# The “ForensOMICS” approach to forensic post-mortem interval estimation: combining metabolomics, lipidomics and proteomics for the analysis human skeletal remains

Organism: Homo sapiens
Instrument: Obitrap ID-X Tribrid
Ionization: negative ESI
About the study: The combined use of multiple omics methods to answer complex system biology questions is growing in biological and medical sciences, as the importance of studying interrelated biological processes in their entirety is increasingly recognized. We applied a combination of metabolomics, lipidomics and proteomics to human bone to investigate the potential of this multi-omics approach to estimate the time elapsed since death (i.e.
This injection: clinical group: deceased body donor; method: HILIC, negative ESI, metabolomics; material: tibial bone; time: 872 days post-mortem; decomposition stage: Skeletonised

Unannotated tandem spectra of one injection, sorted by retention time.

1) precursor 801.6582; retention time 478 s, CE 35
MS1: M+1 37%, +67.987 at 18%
225.185:29.3 227.200:22.5 253.216:98.0 279.232:25.2 281.247:36.9
293.211:49.2 311.221:38.2 446.076:19.7 547.434:32.0 801.659:100.0

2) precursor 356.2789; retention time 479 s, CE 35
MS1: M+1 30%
74.964:23.5 99.120:20.1 232.847:28.1 356.279:100.0

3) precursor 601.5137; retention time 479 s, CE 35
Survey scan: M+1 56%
79.010:87.8 114.886:77.0 243.159:84.3 428.062:81.9 477.120:79.7
555.371:100.0

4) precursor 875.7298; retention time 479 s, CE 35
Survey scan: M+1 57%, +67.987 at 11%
171.102:5.1 211.133:5.5 281.247:54.4 293.211:16.0 299.258:17.2
311.221:26.9 563.502:7.8 593.476:50.7 669.211:4.7 875.730:100.0

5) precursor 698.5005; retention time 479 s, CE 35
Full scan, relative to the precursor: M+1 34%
94.010:7.5 100.934:90.1 115.921:55.7 158.976:100.0 249.816:7.7
318.917:8.2 539.668:7.8 542.833:8.2 680.025:8.1 696.836:7.7

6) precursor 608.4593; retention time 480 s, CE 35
102.991:7.4 143.056:7.5 281.247:7.3 306.279:11.5 341.405:7.9
562.519:100.0

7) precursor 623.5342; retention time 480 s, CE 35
84.009:89.3 159.021:48.8 187.040:58.1 229.978:52.4 262.208:51.1
335.799:50.0 466.897:62.2 531.442:62.9 538.518:100.0 598.446:55.7

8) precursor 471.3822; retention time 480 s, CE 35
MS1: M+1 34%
97.095:5.0 139.006:12.8 177.851:6.3 211.064:5.7 257.090:5.4
277.952:5.2 300.782:5.5 471.383:100.0

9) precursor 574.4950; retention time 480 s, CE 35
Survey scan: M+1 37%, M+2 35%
79.716:10.9 97.547:10.5 116.560:10.7 125.516:12.9 137.217:10.4
173.403:87.9 173.412:24.6 193.683:12.4 246.560:10.7 574.495:100.0

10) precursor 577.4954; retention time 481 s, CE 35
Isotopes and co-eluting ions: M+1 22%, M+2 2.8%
83.929:29.1 90.096:35.4 96.010:34.6 174.955:66.5 261.896:30.2
277.879:39.4 304.913:100.0 416.216:33.7 574.590:33.7 577.493:74.1

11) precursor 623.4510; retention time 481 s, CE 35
84.008:100.0 133.917:24.8 204.078:22.7 207.139:39.4 280.263:47.1
300.310:25.0 531.440:80.0 538.519:94.2 568.310:21.8 575.676:27.8

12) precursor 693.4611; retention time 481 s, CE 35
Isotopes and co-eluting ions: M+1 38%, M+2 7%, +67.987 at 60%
153.021:5.2 289.185:4.1 381.195:10.3 383.210:26.4 411.204:18.5
518.838:3.8 629.520:17.3 645.534:4.1 647.532:29.6 693.460:100.0

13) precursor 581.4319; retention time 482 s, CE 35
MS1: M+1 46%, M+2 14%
156.811:66.4 366.081:74.9 385.307:90.8 467.091:88.5 535.517:100.0

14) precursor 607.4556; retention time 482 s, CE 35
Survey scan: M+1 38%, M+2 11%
100.102:83.0 100.933:96.2 147.192:97.7 231.055:93.0 568.800:100.0
577.364:92.6 592.047:90.1

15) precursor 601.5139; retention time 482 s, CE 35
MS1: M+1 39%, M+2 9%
80.607:9.3 173.403:100.0 173.412:32.7 189.745:9.6 294.973:11.2

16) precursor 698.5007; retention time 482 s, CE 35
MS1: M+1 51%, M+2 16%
99.926:2.1 100.934:80.4 115.921:49.4 158.976:100.0 268.894:2.2
480.299:2.4 490.884:2.3 525.182:2.3 552.192:2.4 648.091:2.4

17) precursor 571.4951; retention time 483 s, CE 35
102.064:52.1 174.955:66.3 340.883:56.3 375.438:57.6 393.232:100.0

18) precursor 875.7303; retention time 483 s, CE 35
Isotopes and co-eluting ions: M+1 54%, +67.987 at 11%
171.102:8.6 197.937:5.0 281.247:63.2 293.211:9.3 299.258:16.5
311.221:29.1 563.501:8.9 593.477:56.1 711.221:5.2 875.729:100.0

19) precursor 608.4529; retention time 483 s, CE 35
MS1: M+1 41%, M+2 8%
156.994:20.6 172.942:22.6 232.872:21.6 269.272:20.0 554.457:21.5
554.863:19.3 562.518:100.0

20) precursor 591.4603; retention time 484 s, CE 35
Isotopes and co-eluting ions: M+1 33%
107.018:74.9 140.098:68.5 180.225:74.9 258.960:75.9 286.098:82.8
308.695:77.6 339.208:71.8 428.752:73.9 524.495:71.4 545.492:100.0

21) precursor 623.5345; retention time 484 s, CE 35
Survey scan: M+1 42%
84.009:89.0 183.055:51.4 431.087:56.5 451.004:48.7 520.372:47.5
531.438:100.0 536.233:50.4 538.518:92.1 606.729:50.5

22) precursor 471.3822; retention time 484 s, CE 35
83.941:11.5 139.006:44.7 157.809:12.7 210.950:14.2 218.780:11.3
471.383:100.0

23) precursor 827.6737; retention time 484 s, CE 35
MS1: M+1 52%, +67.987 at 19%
253.216:88.0 254.219:40.5 279.231:100.0 280.235:66.3 293.211:52.4
311.221:51.9 312.224:31.0 548.438:33.9 573.449:23.3 574.453:46.3

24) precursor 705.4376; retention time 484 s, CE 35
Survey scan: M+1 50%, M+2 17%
100.934:100.0 115.921:56.3 158.976:98.7 175.903:6.2 203.833:6.2
408.906:6.6 525.711:6.7 545.921:6.3 570.557:6.6 705.447:7.5

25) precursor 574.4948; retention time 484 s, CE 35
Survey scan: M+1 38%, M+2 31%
108.927:66.5 205.940:100.0 208.238:67.6 229.026:71.9 295.921:68.8
302.903:81.5 457.404:82.7 532.509:88.5

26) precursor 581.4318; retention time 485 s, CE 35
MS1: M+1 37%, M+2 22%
104.953:79.8 109.866:64.6 132.936:69.1 146.016:74.5 308.886:100.0

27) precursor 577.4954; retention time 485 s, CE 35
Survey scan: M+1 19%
125.056:26.3 139.823:26.6 174.955:100.0 251.034:25.9 304.912:90.6
313.273:36.1 326.085:29.7 437.762:30.5

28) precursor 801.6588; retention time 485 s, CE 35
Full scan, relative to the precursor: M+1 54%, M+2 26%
225.185:23.1 227.201:22.2 253.216:77.0 281.247:48.5 285.042:15.5
293.211:32.8 311.221:41.9 547.433:46.1 586.828:16.1 801.660:100.0

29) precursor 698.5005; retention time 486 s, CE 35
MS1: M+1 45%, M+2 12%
100.934:80.4 115.921:67.9 128.148:7.1 158.976:100.0 181.944:8.1
235.171:8.0 331.224:8.6 338.047:8.3 687.278:7.6

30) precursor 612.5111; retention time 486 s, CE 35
80.738:9.4 107.488:13.8 108.627:9.4 111.663:8.6 121.959:8.4
124.406:8.8 125.375:10.9 150.645:8.9 173.407:100.0 211.942:8.5

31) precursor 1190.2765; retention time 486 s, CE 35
144.099:64.5 147.101:59.0 203.947:65.6 206.137:67.6 335.719:83.3
337.117:75.1 390.388:94.9 840.344:98.2 877.031:83.8 976.364:100.0

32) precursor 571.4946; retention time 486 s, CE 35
149.811:87.6 174.955:100.0 469.076:78.9 483.815:85.4 525.332:92.7

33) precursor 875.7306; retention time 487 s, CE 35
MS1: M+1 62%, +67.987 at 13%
171.102:5.7 185.117:4.5 281.247:82.9 293.211:13.1 299.258:17.8
311.221:39.6 329.232:4.3 563.501:11.0 593.477:55.9 875.731:100.0

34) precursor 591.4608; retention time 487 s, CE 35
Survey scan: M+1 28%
103.065:84.6 130.044:88.2 191.000:100.0 282.715:88.8

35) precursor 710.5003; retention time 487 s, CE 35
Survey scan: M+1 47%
83.009:18.8 100.020:15.6 100.934:99.1 112.986:18.7 115.921:52.0
158.976:100.0 197.039:19.0 214.762:14.6 520.857:15.7 610.387:17.7

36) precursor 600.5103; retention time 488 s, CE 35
140.183:54.1 198.172:51.1 427.388:47.7 464.274:62.2 554.367:100.0

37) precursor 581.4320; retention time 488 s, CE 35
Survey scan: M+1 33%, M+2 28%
126.116:83.8 214.768:87.0 287.841:89.6 290.208:95.9 570.653:100.0

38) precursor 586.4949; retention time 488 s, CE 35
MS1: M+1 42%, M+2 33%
74.605:8.9 76.305:8.7 80.691:10.8 131.245:7.9 139.205:9.7
167.535:8.4 173.405:100.0 249.931:9.7 281.842:8.9

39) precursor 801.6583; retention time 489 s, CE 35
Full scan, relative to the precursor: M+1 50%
171.102:20.5 225.185:39.1 240.842:14.9 253.216:100.0 281.247:35.5
311.222:34.1 535.530:18.5 547.436:23.2 606.229:17.6 801.660:86.9

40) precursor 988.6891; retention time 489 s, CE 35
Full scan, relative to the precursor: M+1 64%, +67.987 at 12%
110.974:3.5 124.949:3.8 238.001:6.2 309.904:5.5 618.582:6.2
833.059:5.9 912.830:6.1 942.684:100.0 942.788:12.3

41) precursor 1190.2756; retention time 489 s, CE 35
197.039:72.5 391.690:79.5 430.125:84.5 456.484:81.7 457.244:74.8
643.997:74.7 853.958:80.9 870.319:79.3 875.546:100.0 931.807:89.8

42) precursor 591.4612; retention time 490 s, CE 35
102.874:76.7 131.929:79.7 139.025:93.8 145.967:79.0 193.137:100.0

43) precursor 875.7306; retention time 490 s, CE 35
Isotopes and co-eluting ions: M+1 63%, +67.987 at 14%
171.102:6.0 211.133:11.2 281.247:97.8 293.210:17.2 299.257:19.9
311.221:54.0 329.231:8.3 563.502:19.6 593.477:58.4 875.731:100.0

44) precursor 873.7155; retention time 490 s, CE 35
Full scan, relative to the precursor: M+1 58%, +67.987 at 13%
112.985:30.2 279.231:20.6 281.247:100.0 293.211:17.1 311.222:60.4
561.486:15.6 585.839:15.0 813.642:14.1 827.675:15.8 873.713:96.0

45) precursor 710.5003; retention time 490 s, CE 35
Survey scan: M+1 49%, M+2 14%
100.934:89.7 112.986:5.8 115.921:53.1 158.976:100.0 189.875:5.2
195.793:5.0 369.916:4.4 501.439:4.4 515.668:5.0

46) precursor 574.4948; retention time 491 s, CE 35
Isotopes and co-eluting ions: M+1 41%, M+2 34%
76.070:24.5 170.921:23.9 208.794:27.5 293.929:26.0 574.495:100.0

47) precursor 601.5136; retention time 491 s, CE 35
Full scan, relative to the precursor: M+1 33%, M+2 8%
90.991:81.3 102.965:93.4 110.946:81.7 126.952:88.3 284.223:100.0
305.309:92.7 335.396:87.7 348.284:95.3 498.189:80.8

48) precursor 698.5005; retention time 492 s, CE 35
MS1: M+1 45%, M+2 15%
81.068:6.1 100.934:100.0 115.921:61.9 158.976:95.8 301.945:6.2
449.818:5.3 643.508:6.3 661.080:5.9

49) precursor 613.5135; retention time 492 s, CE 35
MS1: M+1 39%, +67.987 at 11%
129.966:87.8 138.843:76.8 176.229:94.7 181.912:100.0 248.794:84.9
416.171:89.3 439.199:87.0 481.299:88.9

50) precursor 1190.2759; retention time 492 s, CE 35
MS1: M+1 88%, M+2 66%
122.152:62.2 133.125:62.2 190.909:70.7 257.009:77.5 339.035:82.8
612.369:84.3 682.560:86.8 819.341:100.0

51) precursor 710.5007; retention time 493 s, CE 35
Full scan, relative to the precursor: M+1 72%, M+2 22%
81.925:17.6 100.934:78.8 112.986:25.2 115.921:26.0 117.863:12.4
124.106:13.8 158.976:100.0 254.239:13.3

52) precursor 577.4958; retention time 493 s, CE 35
85.039:26.5 119.982:23.9 140.060:27.5 164.069:24.1 174.955:65.0
180.973:20.2 239.060:26.2 304.913:100.0 313.273:54.7 357.234:23.4

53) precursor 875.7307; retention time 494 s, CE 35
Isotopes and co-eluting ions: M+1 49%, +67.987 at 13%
171.102:8.8 211.132:9.0 281.247:74.5 293.210:11.0 299.257:11.1
311.221:43.6 563.498:10.1 593.476:39.1 611.486:9.1 875.729:100.0

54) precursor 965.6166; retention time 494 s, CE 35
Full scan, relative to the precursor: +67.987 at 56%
102.990:26.7 112.985:79.4 321.355:40.9 461.159:39.3 517.264:47.1
587.345:47.1 608.963:45.6 629.072:41.9 639.773:57.7 769.622:100.0

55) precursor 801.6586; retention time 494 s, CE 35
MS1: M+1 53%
168.042:12.6 187.156:2.1 199.973:2.1 224.238:2.5 291.329:2.5
424.312:2.6 535.885:2.7 642.760:2.7 743.526:4.7 743.603:100.0

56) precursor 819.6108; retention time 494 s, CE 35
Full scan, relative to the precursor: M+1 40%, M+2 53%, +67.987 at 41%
131.147:11.2 157.913:12.0 168.042:18.7 214.218:11.0 249.286:15.0
406.937:11.8 460.776:12.0 582.642:13.7 609.241:13.6 769.621:100.0

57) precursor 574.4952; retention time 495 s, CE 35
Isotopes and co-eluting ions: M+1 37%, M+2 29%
162.875:27.2 255.189:24.9 458.079:27.7 574.495:100.0

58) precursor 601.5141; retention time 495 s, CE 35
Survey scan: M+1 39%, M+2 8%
86.121:96.8 194.915:90.3 236.188:100.0 344.820:97.9

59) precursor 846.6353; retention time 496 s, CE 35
100.933:89.0 121.079:58.2 168.943:79.5 204.040:78.8 244.140:95.0
426.228:95.3 796.650:100.0

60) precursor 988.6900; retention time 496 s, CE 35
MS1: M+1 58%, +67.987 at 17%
289.851:5.3 408.847:5.3 577.615:5.4 618.582:11.0 683.138:6.0
732.925:5.9 762.621:6.0 942.578:7.4 942.685:100.0 942.783:13.5

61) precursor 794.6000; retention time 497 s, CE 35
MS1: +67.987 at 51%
109.015:5.3 143.101:6.6 147.857:6.7 267.771:9.3 381.908:8.4
402.712:9.2 632.578:10.0 744.608:100.0 772.027:14.4

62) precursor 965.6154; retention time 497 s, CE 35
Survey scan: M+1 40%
112.985:69.9 113.148:29.2 277.261:47.8 290.154:49.0 510.275:62.9
593.661:73.5 769.619:100.0 833.096:51.3 910.566:50.7

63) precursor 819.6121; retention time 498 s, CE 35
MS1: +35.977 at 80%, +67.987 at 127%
88.109:7.2 108.017:8.4 150.058:12.0 317.663:11.9 443.408:13.0
450.864:15.2 670.450:15.3 769.621:100.0 770.339:13.7 801.154:13.7

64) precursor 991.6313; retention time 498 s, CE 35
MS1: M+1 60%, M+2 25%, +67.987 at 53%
112.985:99.2 145.994:22.4 156.847:25.3 212.915:26.7 222.193:36.3
295.129:31.5 332.256:26.7 354.315:26.7 678.545:38.0 795.634:100.0

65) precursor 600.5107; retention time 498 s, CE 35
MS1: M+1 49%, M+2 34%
93.024:67.1 118.144:73.3 155.071:76.9 227.243:71.4 421.827:100.0

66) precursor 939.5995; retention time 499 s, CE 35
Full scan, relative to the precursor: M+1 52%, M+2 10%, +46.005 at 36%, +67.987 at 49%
112.985:100.0 173.953:12.4 180.972:12.5 217.106:13.1 311.021:13.9
419.258:15.2 743.606:59.9 761.420:34.4 795.632:22.9 834.804:14.1

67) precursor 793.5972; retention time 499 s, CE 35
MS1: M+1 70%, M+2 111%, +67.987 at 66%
168.042:17.4 212.025:4.1 257.937:4.9 330.074:4.2 454.199:4.8
467.992:4.3 704.673:4.9 711.393:4.2 743.604:100.0 747.593:5.3

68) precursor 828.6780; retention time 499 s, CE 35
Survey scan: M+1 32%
208.844:19.9 253.216:51.8 254.218:23.9 279.232:58.6 280.235:27.7
479.187:22.6 497.996:21.2 619.567:19.9 648.936:22.8 828.677:100.0

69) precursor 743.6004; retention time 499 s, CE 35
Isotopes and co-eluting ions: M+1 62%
84.990:16.3 127.135:28.9 167.793:32.7 265.704:36.2 556.345:45.3
697.381:100.0

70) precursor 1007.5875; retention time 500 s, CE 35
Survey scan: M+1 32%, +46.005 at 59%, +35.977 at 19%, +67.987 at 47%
112.985:100.0 114.842:23.4 229.015:31.7 324.166:31.3 354.694:36.1
380.359:37.1 485.248:39.3 564.806:37.0

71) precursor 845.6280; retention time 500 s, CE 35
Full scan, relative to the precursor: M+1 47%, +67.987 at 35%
131.943:4.9 134.948:5.0 142.815:5.5 168.042:9.1 328.800:5.8
392.001:5.9 430.306:5.6 701.870:6.8 787.617:6.8 796.639:100.0

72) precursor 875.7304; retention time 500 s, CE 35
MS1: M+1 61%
112.976:6.7 112.985:14.4 246.996:8.7 281.247:80.1 311.221:76.3
444.709:9.0 500.760:10.0 556.705:10.0 563.502:18.2 875.731:100.0

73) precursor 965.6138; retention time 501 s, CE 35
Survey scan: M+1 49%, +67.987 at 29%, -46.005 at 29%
96.010:18.2 109.007:20.2 112.985:98.9 150.128:26.4 202.025:28.5
535.644:39.0 645.491:36.1 763.338:41.5 769.620:100.0

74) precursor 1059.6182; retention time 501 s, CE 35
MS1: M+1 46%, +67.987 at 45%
112.985:100.0 129.049:25.1 162.069:29.2 179.108:33.7 189.885:34.0
350.370:39.6 483.142:39.3 673.890:47.3 795.643:43.5

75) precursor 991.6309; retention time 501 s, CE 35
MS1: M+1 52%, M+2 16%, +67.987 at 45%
112.985:100.0 115.942:10.1 121.909:11.7 142.988:11.3 148.961:12.2
180.972:14.1 236.203:14.5 254.713:15.0 795.635:77.5

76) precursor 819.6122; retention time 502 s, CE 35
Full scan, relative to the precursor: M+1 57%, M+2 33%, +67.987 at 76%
110.881:3.1 112.916:2.9 118.850:2.9 152.083:4.1 168.042:8.8
174.064:3.7 178.122:3.5 208.897:3.8 261.285:4.0 769.620:100.0

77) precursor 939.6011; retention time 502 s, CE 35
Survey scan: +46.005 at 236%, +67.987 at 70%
112.985:59.2 116.155:30.0 130.885:31.0 147.049:37.0 235.267:42.3
620.827:48.3 628.456:46.9 761.419:100.0 795.637:60.4 894.110:46.2

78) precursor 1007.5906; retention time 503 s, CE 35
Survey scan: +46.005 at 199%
112.985:70.4 191.173:93.1 194.165:99.0 217.823:71.5 229.171:76.3
288.964:95.8 382.012:85.9 699.489:90.0 729.783:85.8 832.170:100.0

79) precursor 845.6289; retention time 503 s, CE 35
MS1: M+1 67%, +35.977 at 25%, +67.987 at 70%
168.042:15.8 211.821:7.1 270.019:7.2 304.265:5.9 369.713:5.9
381.304:5.9 457.003:6.3 551.242:6.7 612.355:6.2 795.636:100.0

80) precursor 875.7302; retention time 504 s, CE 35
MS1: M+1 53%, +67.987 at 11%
112.985:8.1 211.133:8.2 281.247:76.9 299.259:10.1 311.221:100.0
392.971:8.2 563.503:36.2 595.954:8.2 815.660:9.4 875.730:87.3

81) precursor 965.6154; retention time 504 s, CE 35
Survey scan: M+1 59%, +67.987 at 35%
109.941:18.9 112.985:100.0 191.833:24.2 348.306:30.1 363.861:25.2
424.984:26.3 505.478:27.6 664.838:26.4 769.622:90.3 774.353:28.0

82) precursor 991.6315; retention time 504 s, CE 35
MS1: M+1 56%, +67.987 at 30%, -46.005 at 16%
112.985:70.1 180.972:23.8 266.105:24.8 291.306:25.9 328.272:22.1
376.093:22.9 564.560:26.9 662.637:26.5 730.980:25.4 795.636:100.0

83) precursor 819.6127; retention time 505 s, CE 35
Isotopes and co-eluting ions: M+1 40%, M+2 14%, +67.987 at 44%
143.881:8.1 164.984:7.6 168.042:12.5 231.792:8.8 265.284:8.8
439.172:10.4 561.498:9.4 644.867:9.4 650.733:10.9 769.620:100.0

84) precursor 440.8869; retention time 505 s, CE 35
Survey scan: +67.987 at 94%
98.861:7.4 146.960:35.4 174.955:100.0 222.186:8.1 304.912:87.4
316.763:6.9 384.025:7.0 388.155:7.8

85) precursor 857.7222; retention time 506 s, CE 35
168.042:12.6 266.861:3.1 279.231:10.7 281.247:15.6 297.241:4.8
575.469:3.2 577.481:4.7 796.635:4.9 797.641:100.0 857.718:33.0

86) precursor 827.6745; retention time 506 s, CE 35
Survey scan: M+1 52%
112.985:26.4 253.216:57.0 279.231:37.5 281.248:28.0 311.222:47.2
523.969:23.8 547.435:43.7 573.449:40.8 576.844:23.5 827.676:100.0

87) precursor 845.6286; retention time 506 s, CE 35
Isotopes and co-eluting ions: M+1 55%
107.924:16.5 113.068:20.7 122.852:22.0 143.859:24.8 192.204:24.2
242.993:30.9 272.954:24.9 296.266:27.9 427.796:27.2 796.639:100.0

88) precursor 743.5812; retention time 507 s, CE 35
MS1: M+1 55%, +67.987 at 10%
100.934:21.3 116.069:17.9 150.041:24.5 202.145:26.9 437.428:33.7
446.148:39.0 684.290:31.9 697.382:100.0 736.013:33.1 737.797:33.6

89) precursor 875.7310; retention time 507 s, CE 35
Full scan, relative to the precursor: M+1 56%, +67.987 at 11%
156.081:8.7 266.115:9.1 267.991:8.8 281.247:88.6 299.257:16.0
311.221:89.6 563.503:26.6 602.288:8.6 611.553:8.6 875.731:100.0

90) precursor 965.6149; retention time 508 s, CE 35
112.985:38.3 120.047:30.3 221.932:56.8 265.721:44.6 361.045:54.8
361.071:45.4 493.875:50.8 596.980:49.9 828.136:50.5 919.690:100.0

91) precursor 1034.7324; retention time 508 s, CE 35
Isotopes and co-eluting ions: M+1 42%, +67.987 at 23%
108.987:15.5 126.858:12.8 129.916:16.2 177.875:17.5 306.817:24.9
448.674:20.4 541.641:25.8 775.265:21.9 927.864:21.4 989.728:100.0

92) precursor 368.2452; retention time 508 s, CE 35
62.994:26.0 121.978:25.9 172.165:28.3 199.044:29.6 204.189:25.3
224.075:44.5 268.067:39.2 296.097:100.0 324.092:86.9 353.145:25.9

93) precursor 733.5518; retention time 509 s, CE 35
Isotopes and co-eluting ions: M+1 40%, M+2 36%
374.445:24.0 465.283:44.3 539.803:21.0 555.338:43.1 596.378:30.6
597.382:51.5 623.536:23.3 627.519:85.9 687.433:100.0 687.575:56.2

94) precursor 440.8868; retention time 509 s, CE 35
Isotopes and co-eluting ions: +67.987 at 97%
108.885:8.3 146.960:30.8 174.955:100.0 175.219:8.1 278.248:9.2
283.215:9.8 304.913:98.5 431.393:8.6

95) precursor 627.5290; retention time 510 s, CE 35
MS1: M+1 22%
100.415:13.7 101.681:11.0 107.612:13.8 134.183:11.8 159.708:10.9
173.403:100.0 173.412:38.3 175.913:10.8 184.956:11.2 202.527:10.5

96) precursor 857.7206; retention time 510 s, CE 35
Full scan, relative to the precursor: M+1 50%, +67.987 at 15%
100.933:15.0 158.974:21.5 168.042:16.1 279.232:23.0 281.247:34.5
293.212:9.6 295.226:11.6 575.465:17.9 797.642:100.0 857.718:59.4

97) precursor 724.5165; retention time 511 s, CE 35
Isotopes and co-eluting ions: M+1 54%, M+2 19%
100.934:87.5 111.029:4.2 115.921:45.1 158.976:100.0 355.994:4.9
433.951:5.4 514.370:5.4 558.880:4.9 582.304:4.7 659.603:5.6

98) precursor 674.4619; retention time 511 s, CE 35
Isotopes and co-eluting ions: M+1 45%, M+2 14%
93.898:3.2 101.850:2.7 261.131:13.3 328.114:3.8 474.112:3.2
558.409:100.0 674.462:46.0

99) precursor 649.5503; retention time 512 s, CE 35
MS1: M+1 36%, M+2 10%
81.882:28.2 84.009:100.0 186.126:27.1 199.062:29.1 275.258:27.3
482.009:26.3 487.378:26.1 564.532:49.6

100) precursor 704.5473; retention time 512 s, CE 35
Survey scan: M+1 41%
96.960:15.5 112.985:8.7 139.007:100.0 177.874:5.5 178.951:5.8
187.836:5.8 199.198:5.5 633.459:6.4

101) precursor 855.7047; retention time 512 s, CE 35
168.042:14.6 279.231:16.9 281.247:17.4 293.210:6.9 311.221:9.5
573.450:4.9 575.467:5.0 795.635:100.0 855.703:24.3

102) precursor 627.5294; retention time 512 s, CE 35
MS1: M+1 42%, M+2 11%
94.053:87.3 124.004:91.0 197.045:92.6 328.369:100.0 362.275:93.1

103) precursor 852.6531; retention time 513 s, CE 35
193.108:13.8 228.017:14.1 247.239:15.1 390.373:12.0 434.292:17.4
472.240:16.2 637.580:14.3 644.597:25.0 806.649:100.0 815.675:14.5

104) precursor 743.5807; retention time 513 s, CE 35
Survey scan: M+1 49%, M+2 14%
133.821:31.6 217.798:38.7 247.867:37.2 370.206:41.0 376.152:44.0
394.721:40.2 417.830:37.9 610.624:45.0 676.672:38.4 697.384:100.0

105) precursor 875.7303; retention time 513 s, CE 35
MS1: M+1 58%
112.985:10.3 168.042:15.2 171.101:12.7 281.247:89.5 293.210:15.2
299.257:15.9 311.221:83.7 563.502:36.2 815.662:75.5 875.730:100.0

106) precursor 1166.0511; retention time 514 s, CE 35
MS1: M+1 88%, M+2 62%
124.089:33.9 133.160:38.0 135.169:33.1 196.787:34.6 216.010:44.0
246.009:37.1 260.046:43.2 380.994:46.8 554.478:42.1 600.508:100.0

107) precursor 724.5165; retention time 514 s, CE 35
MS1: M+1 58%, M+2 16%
99.926:3.1 100.934:94.7 115.921:51.7 158.976:100.0 678.604:2.6

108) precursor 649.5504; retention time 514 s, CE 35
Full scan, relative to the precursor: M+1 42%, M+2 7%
84.009:100.0 155.048:13.5 189.200:11.2 265.254:15.1 308.294:18.5
309.891:11.6 476.260:13.5 481.299:11.6 564.533:43.6 606.965:14.0

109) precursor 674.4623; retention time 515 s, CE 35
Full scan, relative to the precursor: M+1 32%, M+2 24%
91.876:3.7 107.958:4.6 257.887:4.3 261.131:14.7 558.410:100.0
617.193:4.6 667.554:4.2 674.463:49.2

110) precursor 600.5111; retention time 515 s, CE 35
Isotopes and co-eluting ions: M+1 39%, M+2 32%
101.044:6.8 144.020:5.5 218.797:5.8 258.021:6.6 289.028:5.7
391.337:5.8 501.786:5.8 554.369:7.7 564.532:6.2 600.511:100.0

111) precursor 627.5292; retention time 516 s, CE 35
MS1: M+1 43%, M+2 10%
100.124:83.1 126.942:100.0 192.044:80.9 206.785:88.4 224.749:87.0
248.146:90.3 323.338:90.0 359.186:97.8 366.947:84.2 405.812:94.9

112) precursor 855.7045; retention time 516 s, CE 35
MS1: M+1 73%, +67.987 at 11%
168.042:19.3 279.231:51.6 281.247:56.2 293.211:20.5 311.221:42.4
573.450:29.2 575.464:14.7 591.459:6.1 795.635:100.0 855.704:91.7

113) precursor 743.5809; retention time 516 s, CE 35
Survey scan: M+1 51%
107.085:35.0 214.938:63.2 321.665:63.6 434.658:71.9 486.782:65.1
520.960:71.9 534.567:65.4 567.127:79.3 697.384:100.0 723.456:71.9

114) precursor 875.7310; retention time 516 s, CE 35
168.042:15.4 171.102:3.1 281.247:18.0 299.258:2.4 311.221:16.0
563.502:5.8 764.810:2.6 815.661:100.0 838.404:2.5 875.728:21.1

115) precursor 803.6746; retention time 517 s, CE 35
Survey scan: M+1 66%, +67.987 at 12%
227.200:49.0 253.215:18.9 255.231:17.2 281.247:49.1 293.211:29.6
311.221:25.6 521.419:24.4 575.466:17.1 743.605:12.0 803.675:100.0

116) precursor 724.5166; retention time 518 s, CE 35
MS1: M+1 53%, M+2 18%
100.934:82.4 115.921:58.3 158.976:100.0 247.153:7.4 264.977:8.0
450.769:7.3 631.586:7.8 633.932:7.4 678.605:11.4 689.137:7.3

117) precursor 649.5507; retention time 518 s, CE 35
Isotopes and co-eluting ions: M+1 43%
84.008:89.9 89.115:77.0 151.889:87.4 244.810:100.0 520.271:89.0

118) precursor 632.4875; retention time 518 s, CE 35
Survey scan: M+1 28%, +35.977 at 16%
307.883:2.2 356.279:100.0
